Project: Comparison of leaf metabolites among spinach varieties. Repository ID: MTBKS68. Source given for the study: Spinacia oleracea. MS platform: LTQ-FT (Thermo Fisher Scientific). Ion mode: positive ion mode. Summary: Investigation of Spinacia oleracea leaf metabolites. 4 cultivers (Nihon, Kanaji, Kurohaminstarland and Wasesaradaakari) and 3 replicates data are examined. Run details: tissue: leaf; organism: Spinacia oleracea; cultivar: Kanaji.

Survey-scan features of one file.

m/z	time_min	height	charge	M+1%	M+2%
610.211	51.52	5.6e3	-	-	-
759.557	51.55	1.0e4	-	-	-
984.355	51.55	8.6e3	-	-	-
378.030	51.58	2.8e4	-	-	-
887.569	51.58	1.9e4	-	-	-
1106.671	51.61	9.3e3	-	-	-
610.305	51.61	4.9e3	-	-	-
609.263	51.64	2.0e4	-	-	-
778.547	51.64	1.1e4	-	-	-
1214.775	51.64	9.8e3	1	97	-
1119.658	51.67	6.1e3	-	-	-
380.028	51.70	1.0e4	-	-	-
188.020	51.76	5.8e3	-	-	-
758.511	51.76	5.6e3	-	-	-
956.631	51.79	1.9e4	-	-	-
758.555	51.79	1.8e4	-	-	-
810.399	51.79	1.1e4	2	106	-
829.507	51.79	9.3e3	-	-	-
811.919	51.79	9.3e3	-	-	-
1218.776	51.79	9.1e3	-	-	-
699.596	51.79	8.3e3	-	-	-
610.210	51.79	5.7e3	-	-	-
1118.654	51.79	5.0e3	-	-	-
759.600	51.79	4.6e3	-	-	-
810.887	51.82	5.9e3	-	-	-
376.043	51.85	2.8e4	-	-	-
376.030	51.85	2.7e4	-	-	-
378.026	51.85	2.2e4	-	-	-
381.035	51.85	2.0e4	-	-	-
727.363	51.85	9.4e3	-	-	-
810.434	51.85	5.6e3	-	-	-
235.174	51.85	3.4e3	-	-	-
236.188	51.85	3.1e3	-	-	-
683.074	51.88	1.2e4	-	-	-
777.550	51.88	7.9e3	-	-	-
1286.168	51.91	1.5e4	-	-	-
469.354	51.91	1.4e4	-	-	-
402.811	51.91	1.0e4	-	-	-
376.031	51.95	2.5e4	1	19	-
644.591	51.95	1.8e4	-	-	-
